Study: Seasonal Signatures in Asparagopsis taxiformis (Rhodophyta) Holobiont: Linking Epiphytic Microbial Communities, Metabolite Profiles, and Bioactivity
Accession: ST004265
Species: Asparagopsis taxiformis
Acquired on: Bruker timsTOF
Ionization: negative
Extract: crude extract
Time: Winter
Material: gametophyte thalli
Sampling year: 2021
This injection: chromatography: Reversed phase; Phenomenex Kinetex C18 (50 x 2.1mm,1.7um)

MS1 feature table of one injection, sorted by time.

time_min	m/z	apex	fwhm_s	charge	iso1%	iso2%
9.17	587.4536	4.0e3	7	-	-	-
9.17	667.0189	3.8e3	9	-	-	-
9.17	623.0113	3.5e3	9	-	-	-
9.17	496.2822	2.2e3	24	-	-	-
9.17	702.9362	1.7e3	7	-	-	-
9.17	130.9442	1.3e3	11	-	-	-
9.20	570.4203	3.0e3	9	-	-	-
9.20	909.3776	2.9e3	17	-	-	-
9.20	476.2756	2.9e3	26	-	-	-
9.24	783.4800	5.0e3	9	-	-	-
9.24	469.2871	2.9e3	44	-	-	-
9.27	516.2885	5.9e3	23	1	29	-
9.27	825.4836	5.7e3	11	-	-	-
9.27	616.4613	4.8e3	9	-	-	-
9.27	640.3034	4.2e3	24	1	34	-
9.27	297.2445	1.4e3	15	-	-	-
9.30	666.3023	4.7e3	28	-	-	-
9.30	541.8353	4.2e3	19	-	-	-
9.30	679.2759	1.5e3	34	-	-	-
9.33	828.8918	5.9e3	11	-	-	-
9.33	845.3911	5.5e3	8	-	-	-
9.33	843.3927	4.8e3	8	-	-	-
9.33	529.0779	4.2e3	8	-	-	-
9.33	830.8885	3.6e3	11	-	-	-
9.33	823.5211	3.2e3	23	1	52	-
9.33	786.8819	3.1e3	8	-	-	-
9.33	531.0753	2.9e3	9	-	-	-
9.33	135.8945	2.2e3	21	-	-	-
9.33	196.8428	2.1e3	24	-	-	-
9.33	601.4150	1.9e3	9	-	-	-
9.33	556.3022	1.5e3	17	-	-	-
9.36	739.4351	3.2e3	8	-	-	-
9.36	305.0030	1.2e3	15	-	-	-
9.39	668.3174	3.3e3	39	-	-	-
9.42	630.4404	3.5e3	17	-	-	-
9.42	797.4962	2.1e3	15	-	-	-
9.42	667.3056	1.5e3	22	-	-	-
9.42	871.5217	1.5e3	8	-	-	-
9.46	644.4543	3.7e3	8	-	-	-
9.46	586.4508	3.5e3	11	-	-	-
9.49	642.4408	5.9e3	6	-	-	-
9.49	599.5440	5.1e3	15	1	42	-
9.49	623.0288	4.6e3	8	-	-	-
9.49	455.2711	3.0e3	32	-	-	-
9.49	659.0027	2.9e3	8	-	-	-
9.49	226.8319	2.3e3	121	-	-	-
9.49	750.9406	2.2e3	8	-	-	-
9.52	637.4794	3.9e3	8	-	-	-
9.52	236.1052	1.5e3	17	-	-	-
9.52	221.1549	1.4e3	47	-	-	-
9.52	605.4769	1.4e3	21	-	-	-
9.55	632.4565	5.1e3	11	-	-	-
9.55	555.8506	4.5e3	19	-	-	-
9.55	282.2805	2.6e3	13	-	-	-
9.55	367.1625	1.3e3	15	-	-	-
9.61	470.9686	5.4e3	9	-	-	-
9.61	904.7880	3.6e3	7	-	-	-
9.61	656.4569	2.8e3	7	-	-	-
9.61	614.4470	2.7e3	15	-	-	-
9.61	592.4658	1.8e3	22	-	-	-
9.61	652.2856	1.7e3	7	-	-	-
9.61	763.5803	1.4e3	11	-	-	-
9.64	333.2799	4.2e3	7	-	-	-
9.67	509.2613	5.5e3	117	-	-	-
9.67	602.4475	5.4e3	7	-	-	-
9.67	927.3437	5.3e3	11	1	39	44
9.67	624.4668	4.6e3	13	1	47	-
9.67	720.2943	4.6e3	11	-	-	-
9.67	243.1796	2.1e3	9	-	-	-
9.70	770.4921	2.7e3	19	-	-	-
9.74	625.5593	3.9e3	13	1	61	-
9.74	785.5404	2.5e3	8	-	-	-
9.74	741.4502	2.3e3	17	1	65	-
9.74	511.2604	1.4e3	26	-	-	-
9.80	743.4862	5.7e3	8	-	-	-
9.80	369.3011	5.0e3	9	-	-	-
9.83	614.4821	5.9e3	8	-	-	-
9.83	628.4610	5.6e3	8	-	-	-
9.86	717.4708	4.8e3	11	1	47	-
9.86	569.8659	4.1e3	17	-	-	-
9.86	805.5129	3.2e3	8	-	-	-
9.86	929.3570	2.1e3	8	-	-	-
9.89	313.2948	5.7e3	18	-	-	-
9.89	479.3741	2.9e3	9	-	-	-
9.89	345.0160	2.2e3	11	-	-	-
9.93	556.3005	5.4e3	17	1	39	-
9.93	405.0367	4.3e3	15	-	-	-
9.93	680.3178	4.3e3	18	1	36	-
9.93	488.2568	2.9e3	9	-	-	-
9.93	612.2716	2.9e3	9	-	-	-
9.93	305.0032	2.2e3	15	-	-	-
9.96	665.5099	5.3e3	18	-	-	-
9.96	332.2969	5.2e3	15	-	-	-
9.96	666.3018	5.0e3	17	1	34	-
9.96	668.4929	2.8e3	7	-	-	-
9.96	536.2946	2.5e3	17	-	-	-
9.98	715.4997	3.0e3	7	-	-	-
9.98	642.4770	2.1e3	26	-	-	-
10.01	480.9534	5.7e3	9	-	-	-
10.01	693.4707	3.8e3	13	-	-	-
10.01	383.3536	1.9e3	13	-	-	-
10.04	555.2670	2.8e3	123	-	-	-
10.07	639.5755	5.6e3	8	1	63	-
10.07	845.5442	2.7e3	8	-	-	-
10.07	603.4660	2.6e3	21	-	-	-
10.11	601.4517	1.8e3	15	-	-	-
10.11	383.3163	1.7e3	21	-	-	-
10.11	799.5572	1.4e3	24	-	-	-
10.14	239.0603	3.1e3	7	-	-	-
10.17	381.3742	4.0e3	22	1	30	-
10.17	853.5305	2.4e3	59	-	-	-
10.17	867.5458	2.4e3	47	1	54	-
10.20	583.8818	4.2e3	15	-	-	-
10.20	807.5268	2.9e3	11	-	-	-
10.20	643.4616	1.8e3	7	-	-	-
10.20	435.2967	1.1e3	15	-	-	-
10.23	626.2715	4.1e3	11	-	-	-
10.23	441.2628	3.7e3	37	-	-	-
10.23	328.2859	3.3e3	8	-	-	-
10.26	126.9220	4.4e3	9	-	-	-
10.26	452.2945	4.0e3	111	-	-	-
10.26	989.3676	3.5e3	9	-	-	-
10.26	975.3528	3.2e3	11	-	-	-
10.26	925.3361	2.1e3	11	-	-	-
10.26	734.3105	1.9e3	8	-	-	-
10.29	377.2950	5.8e3	74	-	-	-
10.29	827.5513	3.9e3	11	1	45	-
10.29	803.4934	3.6e3	9	-	-	-
10.29	963.6244	1.5e3	13	-	-	-
10.29	977.6413	1.5e3	7	-	-	-
10.33	311.2950	4.5e3	11	-	-	-
10.33	789.4786	4.0e3	9	1	49	-
10.33	696.5223	3.0e3	9	-	-	-
10.33	722.5011	1.8e3	13	-	-	-
10.36	697.4074	2.2e3	50	-	-	-
10.36	352.2051	1.2e3	13	-	-	-
10.42	839.5874	5.2e3	17	1	54	-
10.42	679.2756	4.0e3	59	1	34	-
10.42	365.2654	3.2e3	44	-	-	-
10.42	733.5013	2.4e3	15	-	-	-
10.45	847.5595	4.9e3	8	-	-	-
10.45	897.5357	3.2e3	17	-	-	-
10.45	911.5514	2.9e3	9	-	-	-
10.45	743.4649	2.6e3	50	-	-	-
10.45	826.5241	2.2e3	11	-	-	-
10.45	221.1547	1.2e3	13	-	-	-
10.48	683.4918	5.3e3	8	-	-	-
10.48	332.2952	2.5e3	18	-	-	-
10.48	496.2819	2.3e3	15	-	-	-
10.48	637.5887	2.1e3	59	-	-	-
10.48	556.3025	1.9e3	15	-	-	-
10.48	517.2893	1.9e3	17	-	-	-
10.48	228.8330	1.9e3	151	-	-	-
10.48	294.1799	1.1e3	20	-	-	-
10.51	699.4215	4.5e3	7	-	-	-
10.51	739.4640	2.6e3	9	-	-	-
10.51	678.2771	2.5e3	13	-	-	-
10.51	405.0363	2.3e3	11	-	-	-
10.54	126.9362	1.4e3	39	-	-	-
10.54	773.5358	1.4e3	24	-	-	-
10.57	759.5177	3.7e3	15	1	52	-
10.57	927.3519	3.3e3	17	1	46	45
10.57	597.8970	2.7e3	28	-	-	-
10.57	941.3665	2.5e3	15	-	-	-
10.60	682.3324	4.2e3	11	-	-	-
10.60	451.4519	3.1e3	80	-	-	-
10.60	921.4474	2.2e3	17	-	-	-
10.60	919.4506	2.0e3	20	-	-	-
10.60	129.0557	1.4e3	15	-	-	-
10.60	670.5092	1.4e3	17	-	-	-
10.63	417.3402	4.8e3	59	-	-	-
10.63	328.2853	4.1e3	11	-	-	-
10.63	536.3808	1.6e3	30	-	-	-
10.66	832.3226	4.8e3	30	1	41	-
10.66	734.3090	4.0e3	11	-	-	-
10.66	411.2904	3.8e3	11	-	-	-
10.66	523.3928	2.4e3	111	-	-	-
10.66	423.4212	1.9e3	24	-	-	-
10.66	537.3907	1.7e3	32	-	-	-
10.66	511.2599	1.5e3	47	-	-	-
10.70	818.3075	5.8e3	30	1	36	-
10.70	664.4899	5.4e3	111	1	59	-
10.70	977.3666	4.9e3	11	1	56	45
10.70	395.3895	4.3e3	24	1	36	-
10.70	835.5190	3.9e3	8	-	-	-
10.70	991.3829	3.8e3	17	1	52	50
10.70	807.5243	3.4e3	28	1	50	-
10.70	737.5930	2.5e3	59	-	-	-
10.70	967.3382	2.2e3	13	-	-	-
10.70	969.3382	1.9e3	13	-	-	-
10.70	931.3593	1.5e3	13	-	-	-
10.70	352.2051	1.0e3	13	-	-	-
10.73	344.2806	5.5e3	9	1	36	-
10.73	282.2805	5.2e3	9	-	-	-
10.73	403.3248	3.6e3	85	-	-	-
10.73	590.4788	3.6e3	11	-	-	-
10.73	196.9104	2.8e3	73	-	-	-
10.73	726.2606	2.2e3	13	-	-	-
10.73	363.1852	2.2e3	112	-	-	-
10.73	725.4527	2.1e3	52	-	-	-
10.73	526.3126	1.8e3	77	-	-	-
10.73	667.4332	1.3e3	11	-	-	-
10.76	732.2942	4.3e3	8	-	-	-
10.76	704.5730	3.5e3	13	-	-	-
10.76	833.6772	3.4e3	80	-	-	-
10.76	691.2855	2.1e3	47	-	-	-
10.76	311.1172	2.0e3	79	-	-	-
10.76	135.8948	1.6e3	59	-	-	-
10.76	237.0985	1.4e3	39	-	-	-
10.79	534.3031	5.0e3	8	-	-	-
10.79	859.5347	3.2e3	9	-	-	-
10.79	656.3090	3.1e3	17	-	-	-
10.79	1013.6053	1.9e3	8	-	-	-
10.79	625.5036	1.6e3	22	-	-	-
10.79	141.0171	1.6e3	22	-	-	-
10.82	852.5531	4.4e3	24	1	46	-
10.82	182.9888	3.9e3	151	-	-	-
10.82	931.4206	3.4e3	13	1	46	-
10.82	196.8431	2.3e3	51	-	-	-
10.82	1027.6203	1.7e3	8	-	-	-
10.82	334.7262	1.2e3	11	-	-	-
10.85	827.5053	5.3e3	26	1	42	-
10.85	491.3225	4.1e3	9	-	-	-
10.85	760.6203	2.6e3	67	1	46	-
10.85	839.5465	2.3e3	49	-	-	-
10.85	645.5132	2.0e3	81	-	-	-
10.85	531.3724	1.5e3	45	-	-	-
10.88	787.5569	4.1e3	28	1	40	-
10.88	172.9580	4.1e3	36	-	-	-
10.88	154.9474	2.1e3	19	-	-	-
10.88	699.4118	2.0e3	17	-	-	-
10.88	611.4902	1.5e3	15	-	-	-
10.88	605.4459	1.3e3	15	-	-	-
10.92	730.6279	2.9e3	52	-	-	-
10.92	702.5458	2.9e3	49	-	-	-
10.92	621.4831	2.6e3	77	-	-	-
10.92	682.5492	2.0e3	20	-	-	-
10.92	669.4082	1.9e3	41	-	-	-
10.92	199.1704	1.7e3	62	-	-	-
10.92	236.1055	1.4e3	50	-	-	-
10.95	828.5371	4.5e3	11	-	-	-
10.95	759.6173	3.2e3	74	-	-	-
10.95	874.4592	3.1e3	20	-	-	-
10.95	320.9981	3.0e3	15	-	-	-
10.95	357.3196	2.8e3	42	-	-	-
10.95	555.3100	2.6e3	36	-	-	-
10.95	719.2121	2.1e3	11	3	197	-
10.95	773.6334	1.5e3	36	-	-	-
10.98	678.4510	5.8e3	39	1	54	-
10.98	525.3105	4.5e3	79	-	-	-
10.98	723.4980	4.4e3	27	1	46	-
10.98	737.4697	3.5e3	47	1	56	-
10.98	221.0672	3.4e3	61	-	-	-
10.98	485.2719	3.4e3	38	-	-	-
10.98	718.6023	2.9e3	16	1	71	-
10.98	611.3838	2.8e3	55	-	-	-
10.98	501.4163	2.6e3	71	-	-	-
10.98	103.0036	2.3e3	56	-	-	-
10.98	705.4720	2.3e3	9	-	-	-
10.98	738.2196	2.3e3	11	-	-	-
10.98	365.2185	2.2e3	54	-	-	-
10.98	718.9988	2.0e3	13	-	-	-
10.98	755.4275	2.0e3	26	-	-	-
10.98	720.5544	1.9e3	20	-	-	-
10.98	705.1694	1.9e3	11	3	110	-
10.98	719.8232	1.9e3	8	-	-	-
10.98	694.6342	1.8e3	43	-	-	-
10.98	174.0773	1.8e3	44	-	-	-
10.98	719.9157	1.8e3	8	-	-	-
10.98	718.7569	1.7e3	8	-	-	-
10.98	722.2988	1.7e3	13	-	-	-
10.98	129.0559	1.7e3	34	-	-	-
10.98	666.3018	1.6e3	18	-	-	-
10.98	705.7504	1.6e3	9	-	-	-
10.98	418.3433	1.5e3	45	-	-	-
10.98	502.4191	1.4e3	31	-	-	-
11.01	638.2872	5.9e3	15	1	39	-
11.01	723.4544	5.9e3	86	1	55	67
11.01	729.6255	5.0e3	48	-	-	-
11.01	732.3300	4.0e3	22	-	-	-
11.01	479.3049	3.4e3	52	-	-	-
11.01	717.5698	3.3e3	20	-	-	-
11.01	864.5216	3.1e3	20	1	49	-
11.01	765.5558	3.0e3	34	1	61	-
11.01	657.3347	2.9e3	32	-	-	-
11.01	299.0448	2.8e3	70	-	-	-
11.01	553.3113	2.8e3	28	-	-	-
11.01	680.6202	2.8e3	27	-	-	-
11.01	710.2647	2.8e3	18	-	-	-
11.01	539.3263	2.7e3	72	-	-	-
11.01	839.5881	2.6e3	18	-	-	-
11.01	647.3058	2.5e3	36	-	-	-
11.01	893.4946	2.5e3	16	-	-	-
11.01	443.1416	2.3e3	79	-	-	-
11.01	740.2183	2.3e3	9	-	-	-
11.01	561.4378	2.2e3	65	-	-	-
11.01	705.1005	2.2e3	9	-	-	-
11.01	726.6249	2.2e3	50	-	-	-
11.01	669.6044	2.1e3	32	-	-	-
11.01	481.3028	2.1e3	109	-	-	-
11.01	826.5748	2.0e3	7	-	-	-
11.01	705.6696	2.0e3	11	-	-	-
11.01	718.9605	2.0e3	9	-	-	-
11.01	719.0787	1.9e3	8	-	-	-
11.01	705.0368	1.9e3	11	-	-	-
11.01	704.9347	1.9e3	11	-	-	-
11.01	705.7775	1.8e3	8	-	-	-
11.01	290.7757	1.7e3	27	-	-	-
11.01	933.4722	1.6e3	13	-	-	-
11.01	705.8496	1.6e3	9	-	-	-
11.01	813.5709	1.5e3	15	-	-	-
11.01	779.5724	1.5e3	47	-	-	-
11.01	343.2677	1.5e3	33	-	-	-
11.01	221.1544	1.4e3	29	-	-	-
11.01	731.6267	1.4e3	15	-	-	-
11.04	453.3950	5.8e3	7	-	-	-
11.04	871.4575	5.7e3	18	1	56	-
11.04	850.5056	4.3e3	27	1	58	-
11.04	917.4621	3.9e3	17	1	49	-
11.04	840.4779	3.9e3	27	1	56	41
11.04	537.3938	3.5e3	34	-	-	-
11.04	515.2816	3.3e3	27	-	-	-
11.04	279.8129	3.2e3	48	-	-	-
11.04	187.8771	3.2e3	48	-	-	-
11.04	799.5550	3.0e3	24	1	53	-
11.04	746.3460	2.9e3	22	-	-	-
11.04	682.3340	2.9e3	7	-	-	-
11.04	383.1746	2.8e3	51	-	-	-
11.04	124.9914	2.8e3	41	-	-	-
11.04	121.0295	2.4e3	25	-	-	-
11.04	907.4346	2.3e3	20	-	-	-
11.04	510.2628	2.3e3	57	-	-	-
11.04	585.3605	2.2e3	46	-	-	-
11.04	845.6361	2.2e3	47	1	84	-
11.04	633.2881	2.2e3	38	-	-	-
11.04	170.8451	2.1e3	65	-	-	-
11.04	455.2712	2.1e3	53	-	-	-
11.04	174.8412	1.9e3	72	-	-	-
11.04	141.0171	1.8e3	16	-	-	-
11.04	421.1487	1.7e3	31	-	-	-
11.04	517.2812	1.6e3	20	-	-	-
11.07	662.3275	5.6e3	10	1	41	-
11.07	807.4804	4.0e3	15	1	52	46
11.07	755.5272	3.8e3	27	1	67	55
11.07	253.0935	3.6e3	71	-	-	-
11.07	419.1514	3.4e3	67	-	-	-
11.07	731.4391	3.1e3	16	1	60	55
11.07	815.5876	3.1e3	27	-	-	-
11.07	735.5260	3.1e3	62	1	59	-
11.07	653.5364	3.0e3	28	-	-	-
11.07	909.4312	3.0e3	17	1	59	-
11.07	804.5008	2.6e3	26	-	-	-
11.07	693.4504	2.5e3	30	-	-	-
11.07	467.2321	2.1e3	74	-	-	-
11.07	875.4564	2.0e3	20	-	-	-
11.07	631.2887	1.9e3	33	-	-	-
11.10	307.1957	3.5e3	78	-	-	-
11.10	639.5209	2.6e3	33	-	-	-
11.10	815.5502	2.2e3	8	-	-	-
11.13	161.1003	5.3e3	56	-	-	-
11.13	118.9266	4.4e3	42	-	-	-
11.13	711.4215	3.6e3	6	-	-	-
11.13	835.5190	3.4e3	17	-	-	-
11.13	127.0016	3.0e3	25	-	-	-
11.13	673.5084	2.5e3	18	-	-	-
11.15	801.5721	4.1e3	38	1	52	-
11.15	679.2764	2.5e3	35	-	-	-
11.15	614.3580	2.2e3	71	-	-	-
11.15	423.4207	1.5e3	12	-	-	-
11.18	919.4559	4.4e3	24	-	-	-
11.18	1019.3695	3.9e3	17	-	-	-
11.18	1021.3686	2.9e3	16	-	-	-
11.18	965.4485	2.3e3	8	-	-	-
11.18	983.3953	2.2e3	16	-	-	-
11.18	725.4540	1.7e3	13	-	-	-
11.18	838.5386	1.6e3	20	-	-	-
11.18	198.8400	1.5e3	11	-	-	-
11.20	343.0203	4.6e3	5	-	-	-
11.24	411.3843	2.9e3	5	-	-	-
11.26	907.5626	3.1e3	6	-	-	-
11.26	135.8948	2.2e3	26	-	-	-
11.26	302.9880	1.9e3	9	-	-	-
11.28	481.3326	5.9e3	8	-	-	-
11.28	473.2954	5.6e3	7	-	-	-
11.28	485.3220	5.3e3	7	-	-	-
11.28	475.2933	3.8e3	7	-	-	-
11.30	130.9442	3.6e3	40	-	-	-
11.30	843.5280	2.5e3	15	-	-	-
11.30	144.9648	2.3e3	106	-	-	-
11.33	529.3537	3.4e3	6	-	-	-
11.35	672.2735	5.0e3	10	1	36	-
11.37	640.3025	3.4e3	8	-	-	-
11.37	666.3037	1.3e3	5	-	-	-
11.40	496.2820	2.5e3	9	-	-	-
11.40	476.2760	2.3e3	11	-	-	-
11.40	298.2393	2.1e3	5	-	-	-
11.40	391.0211	2.0e3	11	-	-	-
11.40	959.4954	1.6e3	10	-	-	-
11.40	517.2913	1.5e3	8	-	-	-
11.42	807.5263	1.4e3	16	-	-	-
